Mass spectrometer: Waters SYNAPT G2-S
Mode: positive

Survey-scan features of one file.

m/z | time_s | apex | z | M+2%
382.258 | 398 | 9.9e2 | - | -
135.081 | 398 | 9.6e2 | - | -
249.147 | 398 | 7.8e2 | - | -
371.258 | 398 | 7.7e2 | - | -
165.128 | 398 | 5.9e2 | - | -
333.206 | 398 | 4.0e2 | - | -
221.154 | 401 | 1.6e3 | - | -
173.133 | 401 | 1.1e3 | - | -
307.189 | 401 | 1.1e3 | - | -
275.201 | 401 | 1.0e3 | - | -
309.166 | 401 | 9.5e2 | - | -
377.193 | 401 | 5.8e2 | - | -
377.229 | 401 | 5.5e2 | - | -
141.959 | 401 | 5.2e2 | - | -
301.160 | 401 | 4.5e2 | - | -
345.173 | 406 | 1.6e3 | - | -
175.112 | 406 | 1.4e3 | - | -
227.180 | 406 | 9.1e2 | - | -
273.185 | 406 | 8.1e2 | - | -
259.169 | 406 | 7.3e2 | - | -
207.138 | 406 | 6.7e2 | - | -
137.096 | 410 | 1.3e3 | - | -
483.216 | 410 | 1.1e3 | - | -
393.224 | 410 | 7.2e2 | - | -
465.208 | 410 | 6.8e2 | - | -
175.148 | 413 | 1.7e3 | - | -
265.178 | 413 | 1.4e3 | - | -
303.195 | 413 | 1.4e3 | - | -
354.135 | 413 | 1.1e3 | - | -
323.183 | 413 | 9.4e2 | - | -
249.185 | 413 | 8.1e2 | - | -
179.144 | 413 | 6.1e2 | - | -
455.224 | 418 | 7.5e2 | - | -
251.164 | 422 | 1.5e3 | - | -
291.157 | 422 | 1.4e3 | - | -
233.154 | 422 | 1.2e3 | - | -
215.180 | 422 | 1.2e3 | - | -
259.094 | 426 | 1.3e3 | - | -
125.987 | 426 | 1.2e3 | - | -
469.239 | 426 | 6.0e2 | - | -
293.210 | 426 | 5.3e2 | - | -
140.994 | 426 | 4.1e2 | - | -
282.223 | 426 | 4.0e2 | - | -
217.158 | 426 | 3.9e2 | - | -
203.179 | 430 | 1.3e3 | - | -
395.167 | 430 | 9.9e2 | - | -
467.227 | 430 | 8.6e2 | - | -
179.066 | 430 | 6.3e2 | - | -
519.254 | 430 | 6.1e2 | - | -
299.203 | 430 | 4.4e2 | - | -
267.156 | 430 | 3.7e2 | - | -
171.099 | 430 | 3.2e2 | - | -
301.076 | 435 | 1.2e3 | - | -
297.184 | 435 | 7.9e2 | - | -
471.258 | 435 | 4.7e2 | - | -
225.149 | 438 | 1.1e3 | - | -
226.158 | 438 | 3.9e2 | - | -
401.232 | 438 | 3.4e2 | - | -
495.256 | 441 | 3.6e2 | - | -
289.141 | 441 | 3.0e2 | - | -
193.122 | 446 | 1.2e3 | - | -
117.960 | 446 | 7.1e2 | - | -
221.152 | 446 | 3.8e2 | - | -
287.099 | 446 | 2.3e2 | - | -
149.023 | 450 | 1.3e3 | - | -
405.222 | 450 | 3.6e2 | - | -
321.243 | 450 | 2.5e2 | - | -
104.071 | 450 | 2.3e2 | - | -
331.206 | 450 | 2.3e2 | - | -
277.176 | 450 | 1.9e2 | - | -
449.250 | 454 | 1.1e3 | - | -
323.183 | 454 | 9.5e2 | - | -
497.271 | 454 | 3.7e2 | - | -
537.300 | 454 | 3.5e2 | - | -
142.990 | 454 | 1.7e2 | - | -
251.127 | 458 | 1.6e3 | - | -
152.072 | 458 | 2.1e2 | - | -
108.068 | 458 | 1.6e2 | - | -
129.015 | 458 | 1.3e2 | - | -
184.887 | 462 | 6.2e2 | - | -
345.204 | 462 | 6.0e2 | - | -
288.921 | 462 | 2.9e2 | - | -
122.097 | 462 | 2.8e2 | - | -
140.962 | 462 | 2.4e2 | - | -
116.963 | 462 | 2.3e2 | - | -
228.269 | 466 | 1.5e3 | - | -
293.171 | 466 | 8.9e2 | - | -
336.251 | 466 | 7.1e2 | - | -
137.965 | 466 | 2.8e2 | - | -
277.179 | 466 | 2.3e2 | - | -
174.081 | 466 | 1.9e2 | - | -
140.995 | 469 | 3.4e2 | - | -
171.121 | 469 | 3.2e2 | - | -
385.178 | 469 | 3.0e2 | - | -
247.165 | 469 | 3.0e2 | - | -
167.057 | 469 | 2.4e2 | - | -
271.151 | 469 | 1.9e2 | - | -
178.123 | 474 | 2.4e2 | - | -
293.208 | 477 | 6.0e2 | - | -
305.210 | 477 | 5.1e2 | - | -
